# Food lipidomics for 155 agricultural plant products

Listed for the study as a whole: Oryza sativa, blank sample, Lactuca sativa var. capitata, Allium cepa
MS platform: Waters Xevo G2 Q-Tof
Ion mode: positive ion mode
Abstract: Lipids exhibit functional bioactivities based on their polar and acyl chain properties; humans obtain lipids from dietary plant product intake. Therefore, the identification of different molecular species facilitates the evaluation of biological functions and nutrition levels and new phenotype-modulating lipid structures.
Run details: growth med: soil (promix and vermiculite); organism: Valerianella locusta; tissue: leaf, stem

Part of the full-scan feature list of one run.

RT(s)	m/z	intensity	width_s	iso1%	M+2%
419	868.7062	5.7e2	8	-	-
419	727.6227	4.6e2	2	-	-
419	624.6287	4.6e2	9	-	-
419	724.6885	4.1e2	4	-	-
419	581.4798	3.7e2	2	-	-
419	171.1483	3.7e2	18	-	-
419	1447.9843	3.6e2	12	-	-
419	1046.8255	3.1e2	2	100	-
419	519.5261	3.0e2	6	-	-
420	756.5594	1.0e3	6	-	-
420	1032.8366	9.7e2	14	-	-
420	801.7340	8.8e2	3	-	-
420	676.6137	8.3e2	2	-	-
420	759.5744	7.6e2	7	-	-
420	677.6031	6.2e2	2	-	-
420	129.1011	5.8e2	4	-	-
420	607.6097	5.6e2	2	-	-
420	392.2929	4.0e2	3	-	-
420	815.6413	3.2e2	2	-	-
420	553.4342	8.6e2	9	-	-
420	714.5015	7.8e2	2	-	-
420	170.1313	7.7e2	7	-	-
420	727.6333	5.3e2	3	-	-
420	712.6617	4.2e2	4	-	-
420	896.5497	4.1e2	5	-	-
420	688.4819	3.9e2	3	-	-
420	886.7470	3.1e2	3	-	-
420	812.6092	2.8e2	2	-	-
420	814.6290	2.6e2	2	-	-
420	800.7466	8.2e2	4	-	-
420	792.6935	7.9e2	4	58	-
420	1105.8797	7.4e2	5	42	-
420	880.7224	4.6e2	5	-	-
420	1465.0394	3.5e2	5	-	-
420	171.1523	2.8e2	11	-	-
421	758.0005	8.9e2	6	136	-
421	1071.8595	7.4e2	3	-	-
421	596.4808	5.5e2	2	-	-
421	760.5852	4.8e2	11	-	-
421	859.5045	3.9e2	5	-	-
421	907.5076	3.4e2	13	-	-
421	1460.9651	2.9e2	3	-	-
421	747.6164	7.8e2	4	-	-
422	537.4354	1.3e3	8	-	-
422	1465.9881	9.8e2	6	-	-
422	907.7589	5.7e2	6	-	-
422	1073.8776	3.5e2	6	-	-
422	1469.9496	3.5e2	4	-	-
422	980.7998	3.4e2	9	-	-
422	746.5916	3.4e2	4	-	-
423	597.4912	4.6e2	5	-	-
423	758.9953	2.9e2	3	-	-
424	982.8022	1.0e3	7	-	-
424	1019.8478	6.9e2	5	-	-
424	714.5154	6.8e2	4	-	-
424	1011.8509	6.3e2	5	-	-
424	397.3814	5.7e2	9	-	-
424	878.7281	5.2e2	4	-	-
424	677.5944	5.1e2	6	-	-
424	575.5037	4.2e2	14	-	-
424	1447.9504	4.1e2	7	-	-
424	1072.8604	3.6e2	6	-	-
424	902.8028	3.4e2	6	-	-
424	892.5305	2.7e2	8	-	-
425	676.6012	1.6e3	10	-	-
425	1057.8737	1.4e3	7	92	41
425	190.9602	5.6e2	9	-	-
425	1449.9776	5.5e2	10	-	-
425	677.6212	5.2e2	6	-	-
425	870.7016	5.2e2	10	-	-
425	778.5122	4.9e2	9	-	-
425	1460.9961	4.0e2	10	-	-
425	887.5548	3.3e2	10	-	-
425	827.6864	3.0e2	5	-	-
425	1440.9910	2.9e2	12	-	-
425	900.7450	2.9e2	9	-	-
426	537.4458	1.0e3	10	-	-
426	788.4691	8.9e2	7	-	-
426	782.5700	6.7e2	11	-	-
426	1465.9775	6.6e2	7	-	-
426	982.8289	6.3e2	6	-	-
426	854.6752	5.4e2	10	-	-
426	784.5770	4.4e2	9	-	-
426	151.0759	3.6e2	9	-	-
427	861.5548	4.2e2	7	-	-
428	912.6552	1.3e3	6	-	-
428	596.4676	4.2e2	9	-	-
430	1007.8116	1.5e3	6	-	-
430	893.5231	1.3e3	6	-	-
430	1080.8686	8.1e2	6	-	-
430	946.7639	6.7e2	5	-	-
430	688.4985	4.6e2	14	-	-
431	873.6015	7.9e2	8	-	-
431	946.7317	4.8e2	7	-	-
431	1470.0220	4.1e2	10	-	-
431	980.6019	4.0e2	5	-	-
431	920.7690	4.0e2	9	-	-
431	965.7725	3.1e2	6	-	-
432	759.5834	5.4e2	9	-	-
432	901.0304	4.5e2	5	-	-
432	778.5374	4.4e2	6	-	-
432	1010.8686	4.3e2	8	-	-
432	892.5622	4.3e2	10	-	-
432	553.4231	3.6e2	6	-	-
433	698.6621	1.2e3	4	-	-
433	884.7068	7.9e2	8	-	-
434	919.7706	4.3e2	2	-	-
434	746.5097	4.2e2	3	-	-
434	576.5767	3.2e2	5	-	-
434	779.5279	2.7e2	4	-	-
435	391.2840	1.4e3	37	-	-
435	638.6563	3.3e2	5	-	-
435	1469.9900	2.6e2	5	-	-
435	894.5395	6.9e2	5	57	-
435	980.2681	5.4e2	4	-	-
435	716.5272	5.2e2	3	-	-
435	778.5013	4.3e2	8	-	-
435	338.3495	3.6e2	2	-	-
435	862.6094	1.1e3	3	-	-
435	863.6280	6.1e2	3	-	-
435	736.6977	6.0e2	2	-	-
435	759.5764	5.7e2	5	-	-
435	1464.9995	5.0e2	19	-	-
436	758.5630	1.2e3	7	-	-
436	780.5584	7.1e2	7	45	-
436	167.0344	4.3e2	8	-	-
436	552.4251	4.0e2	5	-	-
436	843.6783	3.7e2	1	-	-
436	118.0869	3.6e2	2	-	-
436	870.7540	2.8e2	5	-	-
436	537.4342	1.6e3	4	-	-
436	893.5372	9.9e2	8	-	-
436	708.6268	9.9e2	6	46	-
436	1467.9925	8.2e2	4	-	-
436	981.2857	7.5e2	2	99	-
436	149.0212	6.2e2	6	-	-
436	782.5738	5.8e2	10	-	-
436	1030.8301	5.4e2	5	-	-
436	862.5823	5.1e2	1	-	-
436	910.7525	4.8e2	2	-	-
436	892.5321	4.1e2	5	-	-
436	920.7312	3.4e2	7	-	-
436	736.6655	3.2e2	5	-	-
436	894.5561	8.3e2	8	-	-
436	190.9587	7.5e2	4	-	-
436	651.4025	5.6e2	5	-	-
436	652.4026	4.8e2	2	-	-
436	980.2873	4.0e2	3	-	-
436	605.6160	1.5e3	3	-	-
436	863.6046	8.9e2	3	-	-
436	190.9563	6.3e2	15	-	-
436	862.6252	6.3e2	3	-	-
436	757.5732	5.9e2	3	-	-
436	896.5467	5.3e2	6	-	-
436	747.6037	4.5e2	6	-	-
436	843.7145	3.3e2	5	-	-
436	903.7967	3.2e2	7	-	-
436	691.5229	3.0e2	4	-	-
436	760.5640	2.7e2	3	-	-
436	1450.9874	2.6e2	5	-	-
437	890.0456	4.3e2	6	65	-
437	752.6768	3.5e2	3	-	-
437	914.7940	2.8e2	6	-	-
438	795.7109	1.4e3	5	-	-
438	881.7349	1.3e3	6	-	-
438	534.4248	8.0e2	5	-	-
438	1468.0190	7.1e2	6	-	-
438	871.6985	6.6e2	8	-	-
438	883.7513	5.9e2	6	-	-
438	846.6731	4.5e2	5	-	-
438	1465.9886	3.8e2	9	-	-
438	1039.8905	3.5e2	6	-	-
438	606.6398	3.4e2	5	-	-
438	885.5697	3.4e2	5	-	-
438	689.4872	3.1e2	4	-	-
438	767.6512	2.7e2	6	-	-
438	756.5426	8.8e2	6	-	-
438	870.6998	4.9e2	13	-	-
438	1462.9571	3.6e2	9	-	-
438	915.7800	3.5e2	6	-	-
438	835.7287	3.3e2	5	-	-
439	871.6831	9.4e2	7	62	36
439	1106.8893	8.7e2	5	-	-
439	880.7515	5.9e2	5	-	-
439	907.5119	5.7e2	3	-	-
439	889.5518	3.6e2	6	77	-
440	869.7105	1.1e3	6	-	-
440	1018.8411	6.6e2	7	-	-
440	1057.8662	5.7e2	5	-	-
440	705.6385	4.0e2	11	-	-
440	982.8082	2.7e2	9	-	-
441	750.7345	9.5e2	10	-	-
441	766.6765	8.5e2	9	-	-
441	1106.8714	7.1e2	9	-	-
441	902.7567	6.1e2	4	-	-
441	689.4982	3.2e2	5	-	-
441	943.7291	2.9e2	4	-	-
442	766.6679	1.3e3	9	-	-
442	767.6869	1.1e3	3	-	-
442	758.5759	9.4e2	14	-	-
442	111.0910	4.0e2	7	-	-
442	908.5220	3.5e2	5	-	-
442	874.5723	2.8e2	7	-	-
443	1132.9114	1.2e3	7	-	-
443	896.5605	3.0e2	11	-	-
443	740.6858	2.7e2	11	-	-
444	906.7591	1.4e3	7	-	-
444	962.7891	1.3e3	7	-	-
444	920.7712	1.3e3	9	-	-
444	921.7602	1.3e3	11	-	-
444	1010.8445	5.5e2	8	-	-
444	759.5678	5.1e2	13	-	-
444	1134.8927	4.4e2	7	-	-
444	688.5071	3.9e2	12	-	-
444	870.7252	2.9e2	7	-	-
446	680.6033	7.1e2	6	-	-
446	712.4909	3.8e2	13	-	-
447	884.7330	1.5e3	9	60	-
447	896.7768	1.2e3	13	-	-
447	873.5665	8.4e2	11	-	-
447	1467.0441	6.0e2	13	-	-
447	778.5221	4.9e2	22	-	-
447	779.5339	4.5e2	13	-	-
447	1466.9864	4.1e2	9	-	-
449	534.4149	1.1e3	11	-	-
449	910.7502	8.9e2	5	-	-
449	714.5056	8.6e2	10	-	-
449	688.4875	6.4e2	30	-	-
449	646.3409	3.4e2	9	-	-
449	325.2916	3.1e2	11	-	-
450	918.7335	1.5e3	7	-	-
450	783.6359	1.2e3	7	-	-
450	752.6337	4.6e2	6	-	-
450	1039.8751	4.2e2	9	-	-
450	760.5904	3.7e2	9	-	-
450	786.6134	3.2e2	10	-	-
450	706.6347	3.0e2	5	-	-
451	704.6367	1.5e3	6	-	-
451	995.8706	1.4e3	8	-	-
451	756.5535	8.9e2	11	-	-
451	643.3422	5.3e2	11	-	-
451	552.5798	5.2e2	10	-	-
452	994.8522	1.6e3	5	-	-
452	391.2825	1.5e3	12	-	-
452	188.9580	1.4e3	18	-	-
452	149.9313	1.4e3	24	-	-
452	269.2251	5.9e2	11	-	-
452	536.3322	5.6e2	11	-	-
452	814.6257	4.2e2	12	-	-
452	767.6940	2.7e2	3	-	-
452	391.2889	1.3e3	16	-	-
452	1159.9201	6.9e2	5	-	-
452	457.3785	6.8e2	7	-	-
452	579.4161	6.7e2	14	-	-
452	413.3223	5.5e2	13	-	-
452	834.7646	5.2e2	8	-	-
452	267.2140	4.6e2	6	-	-
452	781.5634	4.5e2	16	-	-
452	338.3423	4.3e2	7	-	-
452	538.3672	4.1e2	14	-	-
452	780.5835	3.9e2	10	-	-
452	597.4849	3.2e2	15	-	-
452	119.0861	2.7e2	5	-	-
453	1179.7775	1.5e3	6	100	-
453	1108.8991	1.3e3	6	-	-
453	147.9321	1.3e3	12	-	-
453	1061.9052	1.0e3	7	-	-
453	207.1550	5.2e2	8	-	-
453	241.1986	4.2e2	7	-	-
453	243.2093	3.6e2	10	-	-
454	391.3370	1.3e3	7	-	-
454	690.5051	1.0e3	27	-	-
454	190.9583	8.7e2	22	-	-
454	1038.8861	7.8e2	5	-	-
454	596.5008	7.3e2	6	-	-
454	756.5754	6.9e2	6	-	-
454	443.3665	5.9e2	8	-	-
454	189.1630	5.0e2	8	-	-
454	552.4355	4.7e2	8	-	-
454	137.1336	4.7e2	7	-	-
454	626.4205	4.6e2	9	-	-
454	715.5143	4.3e2	14	-	-
454	748.6134	3.9e2	9	-	-
454	598.4198	3.5e2	6	-	-
454	695.4569	3.1e2	11	-	-
456	577.5771	1.6e3	7	-	-
456	551.4246	1.2e3	9	-	-
456	537.3345	9.5e2	13	-	-
456	625.4265	8.9e2	6	-	-
456	780.5448	8.8e2	21	-	-
456	766.6620	8.2e2	6	-	-
456	754.6904	7.2e2	7	-	-
456	399.3032	6.1e2	6	-	-
456	536.5698	2.7e2	6	-	-
457	706.6464	1.6e3	6	51	-
457	597.4255	1.3e3	10	-	-
457	409.3817	1.2e3	4	-	-
457	643.4310	1.0e3	8	26	-
457	654.6173	6.7e2	4	-	-
457	889.5422	2.7e2	29	147	-
458	444.3697	1.5e3	14	46	-
458	764.6355	1.2e3	16	67	-
458	882.7478	1.2e3	12	-	-
458	691.5100	8.0e2	26	-	-
458	873.5914	6.1e2	8	-	-
458	584.4389	5.0e2	7	-	-
458	792.7141	3.2e2	12	-	-
458	793.7069	2.7e2	9	-	-
458	171.1470	2.7e2	14	-	-
459	957.6094	1.0e3	9	-	-
459	1010.8446	9.6e2	7	-	-
459	1024.8610	6.2e2	7	-	-
459	985.8334	5.3e2	14	-	-
461	170.1297	9.0e2	89	-	-
461	1025.8810	3.9e2	19	-	-
463	744.6581	1.4e3	12	-	-
463	830.7139	7.7e2	10	-	-
463	794.7112	7.4e2	12	-	-
463	873.5781	6.6e2	23	-	-
463	899.5455	2.6e2	18	-	-
465	745.6745	7.3e2	11	-	-
466	885.6637	1.3e3	7	-	-
466	819.6958	3.8e2	7	-	-
468	191.1794	1.3e3	9	-	-
468	163.1481	9.8e2	9	-	-
468	395.3654	9.1e2	11	-	-
468	299.2729	7.7e2	12	-	-
468	393.2824	6.3e2	9	-	-
468	745.6085	4.0e2	11	-	-
468	231.2172	3.5e2	9	-	-
468	1466.9836	3.0e2	17	-	-
470	259.2462	1.1e3	8	-	-
470	327.3009	1.0e3	11	-	-
470	229.1241	6.9e2	13	-	-
470	539.4339	4.5e2	9	-	-
470	123.1174	4.0e2	8	-	-
470	784.5512	3.2e2	12	-	-
472	697.4760	3.2e2	14	-	-
472	715.4945	2.8e2	13	-	-
474	987.8426	1.1e3	8	-	-
474	171.1500	4.3e2	25	-	-
475	892.6820	8.2e2	4	-	-
475	908.5179	4.5e2	14	-	-
475	745.5780	3.0e2	10	-	-
477	670.6134	6.5e2	8	-	-
477	926.8018	6.0e2	12	-	-
477	924.8158	4.8e2	6	-	-
477	1001.8552	4.7e2	6	-	-
477	952.8177	4.0e2	5	-	-
478	940.8087	1.2e3	7	-	-
478	917.6911	7.3e2	8	-	-
478	188.9554	6.3e2	8	-	-
478	925.8068	5.7e2	10	-	-
478	877.6838	4.5e2	13	-	-
478	967.8142	4.5e2	8	-	-
479	391.2843	1.4e3	17	-	-
479	944.8201	1.3e3	8	51	-
479	844.7323	1.3e3	6	-	-
479	794.7223	1.0e3	9	-	-
479	893.5427	8.5e2	18	-	-
479	1026.8555	4.7e2	3	-	-
479	759.5728	4.0e2	23	-	-
480	900.8182	5.4e2	5	-	-
481	1057.8484	1.2e3	7	-	-
481	1024.8954	6.1e2	6	-	-
481	1013.8516	5.3e2	7	37	-
481	279.1568	3.9e2	10	-	-
481	857.5282	3.8e2	3	-	-
481	779.5305	3.3e2	10	-	-
482	821.7399	9.5e2	6	-	-
482	170.1267	5.6e2	5	-	-
482	886.7258	4.0e2	4	-	-
482	1131.3103	3.6e2	6	-	-
482	984.8319	3.5e2	8	-	-
482	907.5164	3.3e2	7	-	-
482	782.7221	1.1e3	8	-	-
482	1059.8637	6.6e2	6	-	-
482	111.0880	5.4e2	3	-	-
482	887.5708	3.5e2	10	-	-
482	780.6584	3.4e2	4	-	-
482	898.5429	3.0e2	24	-	-
483	982.8097	1.4e3	5	33	-
483	1129.3120	4.1e2	5	-	-
483	861.7569	3.2e2	6	-	-
484	938.8183	1.1e3	5	-	-
484	981.8150	1.0e3	2	-	-
484	924.7617	7.0e2	3	-	-
484	927.7550	3.6e2	3	-	-
484	895.5554	3.0e2	11	-	-
484	758.5604	8.8e2	6	-	-
484	809.5569	5.6e2	4	-	-
484	693.4646	3.6e2	4	-	-
484	917.7090	2.8e2	5	-	-
485	767.6477	5.9e2	8	-	-
486	188.9595	5.3e2	7	-	-
486	901.7250	4.9e2	2	-	-
486	938.8058	8.5e2	2	40	-
486	783.7279	4.4e2	9	-	-
486	688.4897	3.4e2	6	-	-
486	241.2022	3.1e2	2	-	-
